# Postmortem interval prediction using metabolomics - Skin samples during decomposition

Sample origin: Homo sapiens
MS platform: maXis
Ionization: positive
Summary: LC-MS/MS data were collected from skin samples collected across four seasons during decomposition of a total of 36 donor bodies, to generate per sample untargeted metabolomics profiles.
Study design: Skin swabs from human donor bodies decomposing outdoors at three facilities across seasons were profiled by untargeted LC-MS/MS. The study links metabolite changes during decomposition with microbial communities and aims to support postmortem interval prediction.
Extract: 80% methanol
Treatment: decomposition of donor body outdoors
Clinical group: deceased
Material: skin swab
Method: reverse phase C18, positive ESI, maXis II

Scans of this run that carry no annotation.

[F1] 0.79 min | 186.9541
Strong (over 25%): 184.079	181.935	170.157	170.121	169.067	167.033	141.955	132.099	128.917. Weak (up to 25%): 169.125.

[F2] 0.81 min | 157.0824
Strong (over 25%): 157.080. Weak (up to 25%): 128.955	110.104	107.981	100.073	97.098	97.063	97.029.

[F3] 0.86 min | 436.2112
Strong (over 25%): 122.097	105.070. Weak (up to 25%): 337.090	123.099	105.030.

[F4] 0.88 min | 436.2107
Strong (over 25%): 122.096	105.070. Weak (up to 25%): 123.101	106.073	105.032.

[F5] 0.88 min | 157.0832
Strong (over 25%): 157.082. Weak (up to 25%): 140.107	139.093	128.110	124.998	100.076	88.078	87.077	86.097.

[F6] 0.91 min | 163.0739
Strong (over 25%): 163.072. Weak (up to 25%): 145.126	139.971	131.016	118.070	111.044	105.037	103.040	102.079	99.081.

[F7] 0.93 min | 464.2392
Strong (over 25%): 122.094	105.069. Weak (up to 25%): 337.098	336.084	230.952	207.066	205.017	173.047	123.103	123.074.

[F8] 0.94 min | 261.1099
Strong (over 25%): 261.107. Weak (up to 25%): 244.153	244.112	243.132	242.227	230.202	209.003	203.996	188.095	132.106.

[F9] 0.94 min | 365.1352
Strong (over 25%): 365.131. Weak (up to 25%): 320.100	250.061	243.100	233.075	227.161	204.995	181.094	157.061	122.099.

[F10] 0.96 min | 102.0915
Strong (over 25%): 102.091. Weak (up to 25%): 102.055.

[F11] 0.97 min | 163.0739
Strong (over 25%): 163.072	105.034. Weak (up to 25%): 145.094	81.061.

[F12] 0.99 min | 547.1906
Strong (over 25%): 337.104. Weak (up to 25%): 365.137	339.115	338.106	234.085	233.084	149.060.

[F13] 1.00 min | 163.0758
Strong (over 25%): 163.078	105.035. Weak (up to 25%): 146.033	107.081	103.031	102.089	91.046.

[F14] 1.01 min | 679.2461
Strong (over 25%): 365.132	337.107. Weak (up to 25%): 366.133	338.109	338.065	337.018	335.109	321.224	243.104.

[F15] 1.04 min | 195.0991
Strong (over 25%): 195.099. Weak (up to 25%): 190.089	178.098	151.095	150.016	149.136	149.058	121.017	81.031.

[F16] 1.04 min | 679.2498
Strong (over 25%): 365.135	337.100. Weak (up to 25%): 483.116	367.140	366.136	366.085	344.021	338.107.

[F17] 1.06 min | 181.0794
Strong (over 25%): 181.080. Weak (up to 25%): 169.031	165.014	159.970	159.945	139.966	134.085	132.078	105.017	91.040.

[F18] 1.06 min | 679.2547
Strong (over 25%): 365.137	337.104. Weak (up to 25%): 367.209	367.140	366.124	354.106	344.159	339.114	338.101	337.056.

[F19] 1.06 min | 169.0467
Strong (over 25%): 169.045	151.094	146.001	141.091	123.087. Weak (up to 25%): 164.998	150.036	137.024	86.050.

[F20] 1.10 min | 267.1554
Strong (over 25%): 249.139	229.080	224.182	215.021	209.117	203.143	163.133	143.092	135.106	97.101.

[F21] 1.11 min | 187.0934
Strong (over 25%): 187.092. Weak (up to 25%): 168.096	151.068	127.078	109.099	105.031	100.043	91.046.

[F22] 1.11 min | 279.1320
Strong (over 25%): 279.134	116.065. Weak (up to 25%): 264.077	223.018	202.999	153.053	135.891	133.059	91.058	87.062.

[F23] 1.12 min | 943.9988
Strong (over 25%): 944.000. Weak (up to 25%): 857.842	730.069	663.327	460.958	411.016	385.014	365.146	280.994	218.965.

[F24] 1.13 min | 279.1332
Strong (over 25%): 279.131	120.086	116.070. Weak (up to 25%): 277.151	232.959	232.040	161.098	151.120	132.071	113.100.

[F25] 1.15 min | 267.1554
Strong (over 25%): 267.156. Weak (up to 25%): 249.188	243.054	205.085	191.167	189.031	165.110	148.103	119.085	97.091.

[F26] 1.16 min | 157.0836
Strong (over 25%): 157.084. Weak (up to 25%): 112.085	105.025	97.067	83.039.

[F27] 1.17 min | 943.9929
Strong (over 25%): 943.986. Weak (up to 25%): 677.927	659.053	605.002	393.934	352.030	313.080	301.153	297.050	262.199.

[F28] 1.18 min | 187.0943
Strong (over 25%): 187.093. Weak (up to 25%): 169.093	169.076	159.948	151.073	146.057	141.085	128.106	109.104	86.100.

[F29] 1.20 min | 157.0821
Strong (over 25%): 157.085. Weak (up to 25%): 146.070	84.083.

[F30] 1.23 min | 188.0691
Strong (over 25%): 171.065	152.082	146.059	146.042	146.000	143.053	142.105	130.068	118.067	99.082.

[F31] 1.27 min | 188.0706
Strong (over 25%): 188.068. Weak (up to 25%): 186.197	172.121	170.154	149.069	146.071	146.051	146.029	142.067	132.075.

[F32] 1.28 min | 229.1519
Strong (over 25%): 225.988	211.093	210.129	165.807	149.057	117.079	116.065	110.101	86.093. Weak (up to 25%): 219.038.

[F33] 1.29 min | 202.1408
Strong (over 25%): 202.144. Weak (up to 25%): 188.074	183.141	183.094	177.959	155.977	145.020	144.101	130.121	130.089.

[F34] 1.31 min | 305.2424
Strong (over 25%): 286.179	284.063	272.976	214.994	207.059	201.144	192.136	175.021	118.083	86.079.

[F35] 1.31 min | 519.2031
Strong (over 25%): 205.098	188.068. Weak (up to 25%): 437.281	337.103	337.074	275.129	265.134	246.920	189.074	95.048.

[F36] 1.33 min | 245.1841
Strong (over 25%): 245.187. Weak (up to 25%): 235.087	227.174	227.143	223.094	217.064	211.135	200.152	171.040	106.068.

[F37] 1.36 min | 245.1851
Strong (over 25%): 245.188	217.062. Weak (up to 25%): 235.082	216.037	210.145	199.080	199.053	140.103	97.107	86.099.

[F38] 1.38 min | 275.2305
Strong (over 25%): 275.233. Weak (up to 25%): 254.096	247.092	234.012	212.018	203.080	198.185	163.083	143.082	95.087.

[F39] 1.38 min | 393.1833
Strong (over 25%): 233.073. Weak (up to 25%): 324.252	261.070	235.085	234.084	233.029	233.011	222.047	205.091	183.087.

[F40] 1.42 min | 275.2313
Strong (over 25%): 275.231. Weak (up to 25%): 256.012	235.090	232.957	203.020	198.171	173.046	125.045	86.099	86.088.

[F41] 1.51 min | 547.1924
Strong (over 25%): 337.103. Weak (up to 25%): 358.228	339.109	339.070	338.112	338.055	335.144	281.074	233.075	233.059.

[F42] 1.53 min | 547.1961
Strong (over 25%): 337.102. Weak (up to 25%): 545.023	365.136	339.083	338.104	337.000	331.801	247.095	233.080	233.018.

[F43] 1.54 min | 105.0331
Strong (over 25%): 105.074	105.032. Weak (up to 25%): 105.111.

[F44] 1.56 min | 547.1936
Strong (over 25%): 338.106	337.102. Weak (up to 25%): 529.134	386.993	338.030	307.157	249.157	233.072	233.042	231.155.

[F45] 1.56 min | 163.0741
Strong (over 25%): 145.080	105.032	100.114. Weak (up to 25%): 105.005.

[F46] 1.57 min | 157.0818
Strong (over 25%): 157.085	143.005	139.117	139.069	132.972	129.028	112.109	99.039.

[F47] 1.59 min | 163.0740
Strong (over 25%): 145.068	142.976	105.029. Weak (up to 25%): 105.131.

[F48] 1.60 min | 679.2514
Strong (over 25%): 365.132	337.099. Weak (up to 25%): 495.042	368.136	367.144	366.130	365.060	339.134	338.101	133.027.

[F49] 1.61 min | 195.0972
Strong (over 25%): 195.099. Weak (up to 25%): 177.074	167.052	148.106.

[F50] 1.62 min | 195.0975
Strong (over 25%): 195.098. Weak (up to 25%): 183.108	176.074	172.092	171.036	167.058	149.126	143.112	135.118	109.065.

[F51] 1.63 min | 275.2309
Strong (over 25%): 275.231. Weak (up to 25%): 273.230	257.226	223.126	201.134	199.190	198.186	175.863	115.077	86.093.

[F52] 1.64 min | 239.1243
Strong (over 25%): 163.076	105.036. Weak (up to 25%): 221.156	207.028	204.130	181.089	163.044	163.014	117.094	86.097.

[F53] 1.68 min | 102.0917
Strong (over 25%): 102.093. Weak (up to 25%): 84.958.

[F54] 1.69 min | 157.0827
Strong (over 25%): 157.082	139.071	112.052	97.062	83.048. Weak (up to 25%): 115.932	96.131.

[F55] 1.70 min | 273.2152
Strong (over 25%): 273.213. Weak (up to 25%): 255.197	221.058	206.017	182.085	171.113	160.092	159.112	142.081	86.096.

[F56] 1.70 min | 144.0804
Strong (over 25%): 144.082	126.035	125.088	118.067	105.035. Weak (up to 25%): 128.111	122.003	107.086.

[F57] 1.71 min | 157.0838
Strong (over 25%): 157.082	146.048	139.112	120.086	114.966	111.082	100.104. Weak (up to 25%): 147.079.

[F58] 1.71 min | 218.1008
Strong (over 25%): 200.083	197.007	190.116	183.139	172.133	172.101	154.123	105.036	105.019	97.060.

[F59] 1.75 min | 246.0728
Strong (over 25%): 244.214	228.160	211.034	204.031	189.095	188.048	187.009	130.050	124.069. Weak (up to 25%): 180.044.

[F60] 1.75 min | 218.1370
Strong (over 25%): 218.136. Weak (up to 25%): 216.151	215.014	200.156	200.093	172.136	172.097	154.130	113.065	112.115.

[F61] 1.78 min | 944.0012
Strong (over 25%): 944.009. Weak (up to 25%): 769.057	647.112	639.096	580.034	503.966	489.446	454.912	433.899	225.117.

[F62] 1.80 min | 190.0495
Strong (over 25%): 190.047. Weak (up to 25%): 188.133	171.059	162.043	160.964	145.078	139.975	125.058	115.999	97.098.

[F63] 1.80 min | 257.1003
Strong (over 25%): 257.099. Weak (up to 25%): 247.057	239.152	239.124	221.173	197.160	163.074	149.134	129.057	113.095.

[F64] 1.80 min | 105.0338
Strong (over 25%): 105.061	105.032.

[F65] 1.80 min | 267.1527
Strong (over 25%): 265.146	250.104	248.164	209.028	195.153	181.132	169.126	163.064	125.103	86.099.

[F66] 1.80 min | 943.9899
Strong (over 25%): 943.994. Weak (up to 25%): 782.696	630.357	567.806	495.206	398.130	277.067	250.035	207.102	103.124.

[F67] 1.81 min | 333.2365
Strong (over 25%): 333.236	149.059. Weak (up to 25%): 331.197	316.209	280.190	262.140	256.191	182.137	167.061	150.057.

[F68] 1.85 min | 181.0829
Strong (over 25%): 181.081	105.032. Weak (up to 25%): 163.150	163.060	159.978	159.958	151.135	137.092	120.080	109.096.

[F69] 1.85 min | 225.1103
Strong (over 25%): 225.110	164.069. Weak (up to 25%): 209.184	209.118	191.133	165.015	152.021	149.059	107.048	76.040.

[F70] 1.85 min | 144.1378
Strong (over 25%): 144.134	127.122. Weak (up to 25%): 116.006	109.098	100.108	95.091.

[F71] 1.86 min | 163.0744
Strong (over 25%): 163.078	118.071	105.031	91.057. Weak (up to 25%): 145.045	127.116	95.113.

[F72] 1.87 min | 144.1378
Strong (over 25%): 144.136	122.015. Weak (up to 25%): 125.099	109.066	100.117	87.100.

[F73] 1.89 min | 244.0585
Strong (over 25%): 244.057. Weak (up to 25%): 223.165	207.141	198.144	171.094	170.120	166.048	159.149	158.156	123.109.

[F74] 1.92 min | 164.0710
Strong (over 25%): 164.071. Weak (up to 25%): 145.131	137.098	127.085	123.108	123.045	118.060	105.029	91.055	86.101.

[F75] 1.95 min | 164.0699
Strong (over 25%): 164.072	130.124	128.065	123.113	105.032	96.078. Weak (up to 25%): 125.095	121.129	121.078	109.107.

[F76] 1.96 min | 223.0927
Strong (over 25%): 223.091. Weak (up to 25%): 213.133	205.140	181.073	179.140	177.986	177.091	164.067	122.032	121.067.

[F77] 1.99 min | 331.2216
Strong (over 25%): 149.059. Weak (up to 25%): 331.221	315.120	241.104	215.089	165.048	151.035	150.062	128.070	105.030.

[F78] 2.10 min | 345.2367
Strong (over 25%): 345.237	163.077. Weak (up to 25%): 183.061	164.082	159.108	142.081	105.038	103.117	98.086	86.099.

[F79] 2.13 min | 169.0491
Strong (over 25%): 169.046. Weak (up to 25%): 152.045	151.049	141.058	126.025	111.047	105.074	96.081	94.035	93.033.

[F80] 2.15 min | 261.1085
Strong (over 25%): 261.110. Weak (up to 25%): 259.177	245.094	214.129	203.080	157.097	146.044	120.081	116.066	100.039.

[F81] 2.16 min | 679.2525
Strong (over 25%): 366.136	365.132	337.103. Weak (up to 25%): 367.140	366.069	365.037	338.095	241.065	222.065	204.152.

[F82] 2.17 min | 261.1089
Strong (over 25%): 261.108. Weak (up to 25%): 259.195	245.093	242.175	225.159	174.106	143.098	130.131	120.079	116.073.

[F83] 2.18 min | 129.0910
Strong (over 25%): 111.083	83.085. Weak (up to 25%): 112.080	111.142.

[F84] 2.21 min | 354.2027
Strong (over 25%): 352.367	352.210	336.186	318.169	307.157	292.096	279.138	273.174	250.123	105.106.

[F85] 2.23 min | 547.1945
Strong (over 25%): 337.103. Weak (up to 25%): 365.125	339.114	338.111	338.087	338.035	338.012	337.044	233.077	184.117.

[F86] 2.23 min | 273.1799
Strong (over 25%): 273.176. Weak (up to 25%): 255.170	237.140	229.182	228.112	210.101	166.109	164.071	132.064	113.104.

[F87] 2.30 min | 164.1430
Strong (over 25%): 164.142. Weak (up to 25%): 152.052	133.059	106.044	105.034	105.004	95.063	94.063.

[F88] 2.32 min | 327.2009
Strong (over 25%): 327.201	325.205	325.166	310.133	238.152	141.092	133.088	116.073	111.114	84.080.

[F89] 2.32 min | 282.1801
Strong (over 25%): 282.176. Weak (up to 25%): 265.245	265.111	212.136	177.159	153.130	137.125	129.129	105.033	95.062.

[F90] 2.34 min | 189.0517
Strong (over 25%): 189.053. Weak (up to 25%): 171.090	170.153	170.134	148.047	142.099	136.112	102.056	100.089	84.040.

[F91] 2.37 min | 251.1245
Strong (over 25%): 251.124. Weak (up to 25%): 234.106	211.129	211.054	190.080	174.126	167.155	119.017	102.975	84.080.

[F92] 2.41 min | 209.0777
Strong (over 25%): 209.078	190.086. Weak (up to 25%): 191.089	149.062	148.077	120.078	107.048	105.030	91.054	90.057.

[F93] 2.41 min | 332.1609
Strong (over 25%): 286.161	149.059. Weak (up to 25%): 313.211	164.100	157.078	150.066	146.048	107.049	105.038	86.099.

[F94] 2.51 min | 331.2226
Strong (over 25%): 331.223	199.144	149.058. Weak (up to 25%): 315.122	301.205	285.215	171.153	161.125	150.063	144.099.

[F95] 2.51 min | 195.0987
Strong (over 25%): 195.095	148.081. Weak (up to 25%): 176.107	168.100	167.097	138.066	137.102	120.076	105.015	92.056.

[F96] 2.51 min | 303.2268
Strong (over 25%): 303.223	301.223	301.202	301.119	244.181	242.161	242.111	239.003	235.160	165.073.

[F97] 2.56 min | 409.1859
Strong (over 25%): 409.183	244.103	215.079. Weak (up to 25%): 407.222	245.109	243.109	227.080	197.066	195.065	171.094.

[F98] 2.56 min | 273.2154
Strong (over 25%): 273.217. Weak (up to 25%): 256.184	255.202	237.193	212.166	201.134	151.044	116.080	103.123	86.092.

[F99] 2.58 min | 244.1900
Strong (over 25%): 244.187. Weak (up to 25%): 227.184	226.185	226.155	225.151	208.163	208.140	149.073	105.007	103.120.

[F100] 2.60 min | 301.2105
Strong (over 25%): 301.212. Weak (up to 25%): 299.229	299.190	256.192	231.202	225.092	171.110	163.074	143.123	143.111.

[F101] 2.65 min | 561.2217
Strong (over 25%): 387.133. Weak (up to 25%): 405.128	404.156	388.146	385.154	337.106	249.068	249.042	231.051	213.042.

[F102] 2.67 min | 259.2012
Strong (over 25%): 259.199. Weak (up to 25%): 242.181	241.134	224.166	200.165	198.176	194.113	146.093	117.058	86.104.

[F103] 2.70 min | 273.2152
Strong (over 25%): 273.216. Weak (up to 25%): 262.093	238.187	228.195	220.157	214.186	170.118	135.057	103.125	100.075.

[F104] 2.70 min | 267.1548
Strong (over 25%): 267.153	249.110. Weak (up to 25%): 250.156	250.118	221.117	204.091	187.071	173.056	161.097	159.075.

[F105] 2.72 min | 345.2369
Strong (over 25%): 345.238	163.073. Weak (up to 25%): 343.196	326.194	213.157	185.156	173.095	167.107	164.077	105.037.

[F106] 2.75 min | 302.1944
Strong (over 25%): 286.191	285.222	285.181	256.181	242.176	228.166	224.161	116.077	101.052	86.099.

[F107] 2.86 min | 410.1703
Strong (over 25%): 410.168	245.090. Weak (up to 25%): 408.240	408.193	246.095	227.080	210.075	209.061	181.078	105.035.

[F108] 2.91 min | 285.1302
Strong (over 25%): 285.132	283.150. Weak (up to 25%): 283.220	283.099	267.154	265.258	247.242	211.142	168.137	164.097.

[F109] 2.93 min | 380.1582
Strong (over 25%): 380.162	215.079. Weak (up to 25%): 378.236	218.057	217.060	216.085	213.155	185.164	185.111	169.076.

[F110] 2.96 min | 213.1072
Strong (over 25%): 213.108. Weak (up to 25%): 195.104	179.102	175.095	163.074	162.118	150.024	149.092	106.029	86.097.

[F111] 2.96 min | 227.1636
Strong (over 25%): 227.161	209.152	127.113	109.101. Weak (up to 25%): 210.159	191.143	167.144	151.116	123.080	93.071.

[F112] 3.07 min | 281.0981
Strong (over 25%): 281.100. Weak (up to 25%): 279.207	265.255	265.139	263.224	263.128	263.073	204.132	165.130	140.124.

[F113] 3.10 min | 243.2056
Strong (over 25%): 243.205. Weak (up to 25%): 227.128	226.153	206.122	198.183	190.133	181.173	144.097	143.101	88.037.

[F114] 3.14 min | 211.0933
Strong (over 25%): 211.094	149.059. Weak (up to 25%): 177.167	167.076	150.055	149.038	105.034	105.013	98.984	83.071.

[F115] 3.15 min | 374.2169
Strong (over 25%): 374.217	188.091. Weak (up to 25%): 372.239	372.181	328.201	189.115	166.090	149.055	133.086	132.036.

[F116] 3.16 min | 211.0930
Strong (over 25%): 211.095	149.059. Weak (up to 25%): 188.135	182.127	174.102	123.035	122.109	105.035	98.984	81.034.

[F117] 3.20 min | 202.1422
Strong (over 25%): 202.141	184.130	156.137	132.101	86.097. Weak (up to 25%): 185.130	157.143	156.089	133.102	118.084.

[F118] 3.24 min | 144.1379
Strong (over 25%): 144.137. Weak (up to 25%): 126.100	125.096	116.112	97.081	89.064.
